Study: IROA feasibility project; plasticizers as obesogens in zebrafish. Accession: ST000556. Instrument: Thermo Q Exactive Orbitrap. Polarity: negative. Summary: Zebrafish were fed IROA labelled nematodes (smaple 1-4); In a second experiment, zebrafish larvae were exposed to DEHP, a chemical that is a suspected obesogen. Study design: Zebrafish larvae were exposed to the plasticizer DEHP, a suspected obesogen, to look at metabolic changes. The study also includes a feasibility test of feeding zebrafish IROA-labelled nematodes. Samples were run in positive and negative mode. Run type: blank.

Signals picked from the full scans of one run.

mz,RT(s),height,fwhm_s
73.996,382,1.3e4,2
88.899,382,5.6e4,1
88.967,383,6.0e4,3
123.056,383,9.6e3,8
302.899,383,1.4e4,5
154.898,383,1.1e4,2
313.946,383,9.3e3,6
200.031,383,8.9e3,3
115.040,383,1.1e4,5
128.047,383,9.6e3,4
217.962,383,2.3e4,93
88.899,383,5.9e4,3
139.015,384,7.0e4,65
142.015,384,5.9e4,54
242.042,384,3.6e4,59
127.999,384,3.2e4,4
200.934,384,1.4e4,3
151.051,384,1.0e4,1
151.014,384,1.3e4,1
154.026,384,1.6e4,4
91.093,384,1.3e4,2
178.884,384,1.1e4,1
137.981,384,2.7e4,33
113.110,384,1.2e4,1
227.042,384,9.7e3,3
88.901,385,8.2e4,1
72.008,385,1.2e4,1
90.912,385,1.1e4,4
270.917,385,1.1e4,2
112.860,385,9.6e3,1
100.985,385,1.4e4,2
133.033,385,9.7e3,3
115.004,385,1.2e4,4
162.004,385,1.4e4,2
215.031,386,2.9e4,37
164.947,386,9.0e3,2
198.894,386,2.3e4,2
258.037,386,1.2e4,2
78.958,386,2.4e4,23
272.052,386,1.8e4,9
199.036,387,1.8e4,2
217.046,387,1.2e4,1
94.004,387,1.1e4,2
233.042,387,1.0e4,4
157.062,387,1.2e4,3
246.036,387,1.1e4,4
269.855,387,1.1e4,7
154.946,387,9.9e3,3
196.941,387,1.8e4,12
155.991,388,4.4e4,114
95.024,388,4.5e4,16
200.068,388,1.5e4,1
72.008,388,1.2e4,1
210.972,388,8.6e3,3
127.999,388,2.5e4,3
89.074,389,5.3e4,2
120.002,389,9.4e3,10
89.010,389,7.4e4,7
88.899,389,5.3e4,1
200.934,389,1.7e4,15
190.036,389,1.0e4,2
160.976,389,1.5e4,1
256.955,389,1.4e4,4
181.025,389,1.3e4,5
239.042,389,1.2e4,2
376.902,389,1.0e4,1
157.979,389,1.8e4,8
86.007,389,1.7e4,7
212.031,389,1.4e4,6
150.983,389,1.2e4,2
169.026,390,7.8e4,55
187.035,390,6.4e4,50
95.024,390,4.8e4,8
142.026,390,1.6e4,2
244.057,390,1.3e4,4
115.023,390,1.1e4,4
261.036,390,8.9e3,4
261.951,390,2.3e4,28
260.052,390,1.0e4,11
92.974,390,9.2e3,2
89.075,391,5.8e4,2
109.004,391,2.6e4,61
91.093,391,1.3e4,2
90.912,391,9.1e3,3
88.899,391,6.1e4,2
318.829,391,1.3e4,2
153.050,391,1.1e4,5
113.110,391,1.0e4,3
92.007,391,7.4e4,3
161.020,391,9.7e3,2
113.024,391,8.8e3,12
127.999,392,2.7e4,2
173.020,392,1.9e4,26
90.980,392,1.3e4,10
139.999,392,8.8e3,4
188.933,392,8.7e3,8
127.998,392,2.5e4,3
85.012,392,1.5e4,5
165.030,393,1.4e4,1
206.972,393,1.1e4,5
